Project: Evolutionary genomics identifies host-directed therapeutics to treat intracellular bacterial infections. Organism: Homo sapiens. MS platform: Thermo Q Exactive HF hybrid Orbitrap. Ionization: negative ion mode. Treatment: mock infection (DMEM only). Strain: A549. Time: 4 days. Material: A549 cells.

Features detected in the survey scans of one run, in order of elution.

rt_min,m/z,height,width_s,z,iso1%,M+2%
12.19,1086.929,8.6e5,3,1,70,-
12.19,242.176,4.2e5,42,-,-,-
12.19,1066.902,4.1e5,4,1,85,-
12.19,1164.901,2.1e5,11,1,73,-
12.19,1077.839,1.9e5,13,-,-,-
12.19,321.210,1.9e5,16,-,-,-
12.19,1039.884,1.8e5,2,1,93,-
12.20,352.213,1.0e6,46,-,-,-
12.20,292.192,6.9e5,49,-,-,-
12.20,221.154,6.7e5,49,-,-,-
12.20,295.228,2.9e5,47,-,-,-
12.20,225.926,2.5e5,25,-,-,-
12.20,1294.949,2.5e5,16,-,-,-
12.20,417.211,2.2e5,5,-,-,-
12.20,1265.910,2.2e5,10,1,107,91
12.20,1138.959,1.7e5,5,-,-,-
12.21,1060.915,1.1e6,3,1,75,35
12.21,1205.951,4.8e5,11,1,93,53
12.21,381.374,4.6e5,43,-,-,-
12.21,1034.899,3.9e5,3,1,78,-
12.21,654.541,2.9e5,59,1,38,-
12.21,395.266,2.3e5,26,-,-,-
12.21,239.201,2.2e5,32,-,-,-
12.21,677.537,2.1e5,30,-,-,-
12.21,1309.960,1.9e5,10,-,-,-
12.21,266.213,1.9e5,38,-,-,-
12.21,389.291,4.4e5,95,-,-,-
12.21,1112.944,3.7e5,3,1,69,-
12.21,1104.882,3.0e5,13,-,-,-
12.21,1092.854,2.9e5,10,1,71,40
12.21,561.304,2.1e5,3,-,-,-
12.21,271.228,1.8e5,47,-,-,-
12.22,236.105,7.9e5,45,1,18,-
12.22,293.195,1.9e5,29,-,-,-
12.22,1484.223,1.8e5,26,1,143,-
12.23,256.236,1.5e6,53,-,-,-
12.23,1101.879,1.0e6,17,1,88,59
12.23,339.327,3.1e5,25,-,-,-
12.23,1018.904,2.7e5,3,1,92,-
12.23,1094.933,2.5e5,5,1,67,-
12.23,1192.929,2.0e5,9,-,-,-
12.23,299.259,1.8e5,51,-,-,-
12.23,1099.880,1.8e5,13,-,-,-
12.23,1044.920,1.7e5,3,-,-,-
12.23,283.257,3.0e5,52,-,-,-
12.23,443.284,2.6e5,24,-,-,-
12.23,1205.883,2.4e5,7,1,78,-
12.23,239.129,2.3e5,46,-,-,-
12.23,1141.982,2.3e5,2,-,-,-
12.23,1146.926,2.2e5,8,-,-,-
12.23,1187.972,1.9e5,5,-,-,-
12.23,321.174,1.8e5,29,-,-,-
12.24,279.233,1.4e6,147,-,-,-
12.24,1055.868,9.1e5,16,-,-,-
12.24,254.221,6.7e5,125,-,-,-
12.24,277.181,5.0e5,43,-,-,-
12.24,1091.852,3.1e5,9,-,-,-
12.24,1248.931,2.0e5,8,-,-,-
12.24,1307.957,1.8e5,18,-,-,-
12.24,1105.881,1.7e5,5,-,-,-
12.25,297.243,6.4e5,57,-,-,-
12.25,1114.961,4.1e5,3,1,53,37
12.25,681.568,3.5e5,46,1,64,-
12.25,353.343,2.5e5,21,-,-,-
12.25,1088.940,2.5e5,6,1,97,-
12.25,1295.952,2.1e5,16,-,-,-
12.25,225.186,1.9e5,27,-,-,-
12.26,1234.976,1.8e5,16,1,73,-
12.26,1316.076,3.3e5,16,-,-,-
12.26,1098.878,2.8e5,13,-,-,-
12.26,1247.926,2.4e5,12,-,-,-
12.27,413.291,2.0e5,38,-,-,-
12.28,625.506,3.3e5,33,-,-,-
12.28,235.121,2.6e5,43,-,-,-
12.28,396.393,2.0e5,27,-,-,-
12.28,1058.876,1.7e5,8,-,-,-
12.29,417.323,7.3e5,428,1,32,-
12.29,353.200,8.3e5,38,-,-,-
12.29,269.249,6.5e5,44,1,30,-
12.29,1376.207,5.3e5,2,1,46,-
12.29,1248.001,3.9e5,7,1,98,81
12.29,1375.204,3.6e5,2,-,-,-
12.29,1390.117,3.2e5,13,-,-,-
12.29,338.198,3.2e5,56,-,-,-
12.29,280.236,3.0e5,45,-,-,-
12.29,460.331,2.6e5,27,-,-,-
12.29,1142.992,2.5e5,3,1,98,-
12.29,307.078,2.4e5,21,-,-,-
12.29,1233.973,2.2e5,11,-,-,-
12.29,395.245,1.8e5,18,-,-,-
12.30,531.470,7.5e5,44,-,-,-
12.30,519.406,7.0e5,65,-,-,-
12.30,267.233,6.5e5,45,-,-,-
12.30,1317.079,3.8e5,13,-,-,-
12.30,269.212,3.1e5,111,-,-,-
12.30,1358.215,2.9e5,3,1,114,57
12.30,1308.960,2.2e5,12,-,-,-
12.30,1348.183,2.0e5,2,1,96,87
12.30,383.317,1.9e5,23,-,-,-
12.30,1189.936,1.9e5,11,-,-,-
12.30,1145.884,1.8e5,5,-,-,-
12.31,1256.049,3.4e5,12,-,-,-
12.31,373.198,3.1e5,29,-,-,-
12.31,1251.968,1.9e5,6,-,-,-
12.32,1321.047,2.1e5,7,-,-,-
12.33,1330.092,4.3e5,18,-,-,-
12.33,1373.140,3.1e5,17,-,-,-
12.33,1406.101,2.5e5,20,-,-,-
12.33,607.459,1.8e5,35,-,-,-
12.33,1426.278,3.0e5,2,1,100,-
12.33,1443.270,2.8e5,2,1,135,80
12.33,381.232,2.6e5,32,-,-,-
12.33,1440.293,2.5e5,2,1,69,-
12.33,1230.982,2.3e5,9,-,-,-
12.34,1430.166,5.0e5,22,-,-,-
12.34,1318.077,2.7e5,12,-,-,-
12.34,1258.053,2.1e5,16,-,-,-
12.36,1388.115,3.7e5,14,1,111,-
12.36,1292.026,1.7e5,9,-,-,-
12.36,1431.169,5.5e5,21,1,78,-
12.36,1257.052,3.5e5,15,-,-,-
12.36,1188.935,3.0e5,7,-,-,-
12.36,1331.093,2.5e5,15,1,42,-
12.37,1328.089,4.7e5,16,1,102,-
12.37,1319.050,3.1e5,10,1,90,-
12.37,1229.980,2.3e5,15,-,-,-
12.37,1393.090,2.0e5,13,1,45,-
12.37,1442.176,1.9e5,20,1,124,-
12.38,1370.136,7.7e5,18,-,-,-
12.38,1372.139,5.5e5,21,-,-,-
12.38,290.969,4.2e5,24,-,-,-
12.38,1187.934,2.3e5,14,-,-,-
12.38,1503.200,2.1e5,6,-,-,-
12.38,1293.028,2.0e5,9,1,97,63
12.38,1545.246,1.9e5,15,-,-,-
12.38,353.216,3.0e5,42,-,-,-
12.38,355.187,2.7e5,24,-,-,-
12.38,626.549,2.1e5,21,-,-,-
12.38,1417.145,1.8e5,21,-,-,-
12.39,411.165,1.9e5,24,-,-,-
12.41,1444.178,2.0e5,21,1,71,-
12.41,1371.139,8.0e5,22,-,-,-
12.41,1435.138,3.0e5,12,-,-,-
12.42,1407.109,2.4e5,18,-,-,-
12.43,1391.093,2.3e5,11,1,121,-
12.44,356.172,4.5e5,30,-,-,-
12.44,435.342,2.2e5,14,-,-,-
12.46,459.327,6.6e5,51,-,-,-
12.46,298.156,5.4e5,34,-,-,-
12.46,279.164,2.8e5,38,-,-,-
12.46,1408.114,2.3e5,15,1,62,-
12.46,299.149,1.7e5,34,-,-,-
12.47,1433.141,4.4e5,13,1,92,-
12.47,369.301,2.7e5,46,-,-,-
12.47,705.568,2.4e5,27,-,-,-
12.47,1416.143,2.0e5,23,-,-,-
12.48,397.227,4.7e5,40,-,-,-
12.48,350.126,3.7e5,46,-,-,-
12.48,231.943,2.2e5,19,-,-,-
12.49,327.180,4.4e5,33,1,21,-
12.49,266.152,3.8e5,37,-,-,-
12.49,1553.306,2.1e5,23,-,-,-
12.50,309.174,1.1e6,37,1,18,-
12.50,424.178,4.6e5,29,-,-,-
12.50,337.206,4.0e5,37,-,-,-
12.50,598.518,3.1e5,11,-,-,-
12.50,341.196,2.1e5,19,-,-,-
12.51,269.131,2.9e5,36,-,-,-
12.52,340.203,8.8e5,34,-,-,-
12.52,313.165,3.9e5,34,-,-,-
12.52,397.149,1.9e5,29,-,-,-
12.53,567.283,1.9e5,15,-,-,-
12.53,553.267,1.9e5,15,-,-,-
12.53,313.175,1.8e5,37,-,-,-
12.54,382.131,3.9e5,30,-,-,-
12.54,465.305,2.1e5,37,-,-,-
12.54,341.966,1.7e5,44,-,-,-
12.55,410.162,8.7e5,30,-,-,-
12.55,291.200,2.5e5,35,-,-,-
12.55,293.143,2.3e5,10,-,-,-
12.55,466.304,1.7e5,13,-,-,-
12.56,312.172,1.5e6,37,-,-,-
12.56,396.146,9.2e5,30,-,-,-
12.58,323.187,3.2e5,23,-,-,-
12.58,301.791,2.2e5,6,-,-,-
12.58,1552.303,2.0e5,25,-,-,-
12.60,497.168,4.5e5,40,-,-,-
12.60,305.216,2.0e5,36,-,-,-
12.61,420.323,4.4e5,55,-,-,-
12.61,555.221,2.6e5,16,-,-,-
12.61,492.110,1.8e5,16,-,-,-
12.61,519.150,1.7e5,16,-,-,-
12.62,263.950,2.6e5,29,-,-,-
12.62,289.032,1.8e5,19,-,-,-
12.63,256.963,1.8e5,27,-,-,-
12.64,434.339,1.3e6,39,-,-,-
12.65,328.169,1.8e5,14,-,-,-
12.65,288.031,1.2e6,29,-,-,-
12.65,286.000,1.8e5,11,-,-,-
12.66,419.320,1.5e6,56,-,-,-
